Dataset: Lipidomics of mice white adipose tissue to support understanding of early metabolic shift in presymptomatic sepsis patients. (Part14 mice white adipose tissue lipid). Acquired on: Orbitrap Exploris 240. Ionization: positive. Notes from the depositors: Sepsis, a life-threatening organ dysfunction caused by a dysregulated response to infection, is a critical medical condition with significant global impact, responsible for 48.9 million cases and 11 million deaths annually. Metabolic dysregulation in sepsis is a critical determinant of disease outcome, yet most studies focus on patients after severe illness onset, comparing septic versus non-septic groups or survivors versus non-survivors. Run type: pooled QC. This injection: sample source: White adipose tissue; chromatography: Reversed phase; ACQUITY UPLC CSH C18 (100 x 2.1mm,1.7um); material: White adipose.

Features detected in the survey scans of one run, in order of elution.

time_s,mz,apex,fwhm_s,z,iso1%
144,943.716,1.0e6,4,1,68
144,750.374,9.1e5,3,-,-
144,387.182,8.8e5,4,-,-
144,337.167,8.5e5,5,1,20
144,751.375,8.1e5,4,1,28
144,232.928,7.8e5,3,-,-
144,319.194,7.3e5,5,1,22
144,699.359,5.9e5,3,1,46
144,530.191,5.8e5,3,-,-
145,394.217,1.5e6,5,1,28
145,750.107,1.1e6,3,1,63
145,431.068,8.8e5,20,1,40
145,451.185,6.7e5,3,-,-
145,758.409,6.1e5,3,1,38
145,969.731,6.1e5,4,1,73
145,655.104,1.6e6,5,1,68
145,695.096,8.6e5,4,1,63
146,489.146,1.5e6,3,1,38
146,424.282,1.3e6,3,-,-
146,408.309,1.2e6,3,-,-
146,711.070,1.2e6,4,1,63
146,241.074,8.9e5,5,-,-
146,451.094,6.8e5,5,-,-
147,299.062,4.1e6,5,1,19
147,357.049,2.9e6,4,1,39
147,718.173,2.4e6,5,1,69
147,746.203,1.4e6,4,1,71
147,281.051,1.3e6,5,1,23
147,359.028,1.3e6,5,1,31
147,732.188,9.6e5,4,1,66
147,250.178,9.5e5,3,-,-
147,596.223,3.6e6,5,1,53
147,559.132,2.0e6,5,1,47
147,575.105,1.7e6,5,1,50
147,228.196,1.2e6,4,1,15
147,459.416,9.6e5,4,1,29
147,610.238,8.5e5,4,1,54
147,708.151,6.5e5,4,-,-
148,484.436,1.3e6,4,1,32
148,431.384,6.0e5,5,1,38
150,704.193,4.4e6,6,-,-
150,706.192,2.1e6,7,1,48
152,387.133,6.1e5,5,1,25
154,614.143,7.4e6,5,1,54
154,597.116,5.3e6,4,1,52
154,642.174,1.2e6,5,1,56
155,534.356,8.2e5,5,1,28
156,429.089,6.4e6,5,1,39
156,469.081,5.6e6,4,1,38
156,464.126,4.8e6,5,1,45
156,485.055,1.8e6,4,1,37
156,547.402,1.5e6,5,1,38
156,431.068,1.1e6,7,1,37
156,474.313,7.9e5,5,1,38
160,519.139,5.2e6,5,1,50
160,706.192,1.3e6,7,-,-
160,461.115,9.7e5,4,1,37
160,410.399,2.0e6,4,1,28
161,690.140,2.9e6,5,1,62
162,328.321,9.2e5,4,1,21
164,456.405,1.1e6,6,1,32
165,614.179,1.1e6,5,1,57
165,530.376,8.7e5,4,1,39
167,499.376,6.2e5,5,1,35
168,519.139,5.2e6,5,1,46
168,559.132,1.2e6,5,1,47
168,575.105,1.1e6,5,1,47
168,357.049,7.5e5,5,1,30
170,582.207,5.2e6,5,1,50
172,614.143,2.7e6,3,1,55
172,764.159,1.2e6,3,1,68
172,224.128,8.7e5,41,-,-
172,706.192,8.7e5,5,-,-
172,778.212,6.6e5,3,-,-
172,704.193,2.0e6,5,-,-
172,690.165,6.6e5,2,-,-
175,449.114,2.7e6,7,-,-
175,635.149,8.1e6,6,-,-
175,577.125,5.9e6,6,-,-
175,669.220,4.7e6,6,-,-
175,281.052,4.5e6,6,-,-
175,227.451,3.2e6,5,-,-
175,653.123,2.0e6,7,-,-
176,308.025,4.0e6,4,-,-
176,578.125,4.0e6,6,-,-
177,227.022,8.0e6,5,-,-
177,268.978,7.9e6,5,-,-
177,359.029,5.7e6,6,-,-
177,248.059,5.4e6,6,-,-
177,315.093,5.3e6,6,-,-
177,286.009,3.6e6,5,-,-
177,651.122,8.0e6,9,-,-
177,207.033,7.0e6,6,-,-
177,642.209,4.6e6,9,-,-
177,636.150,4.2e6,6,-,-
177,373.082,3.5e6,7,-,-
177,655.206,3.5e6,6,-,-
178,375.096,5.2e6,6,-,-
179,660.223,6.8e6,8,-,-
179,684.258,6.2e6,4,1,65
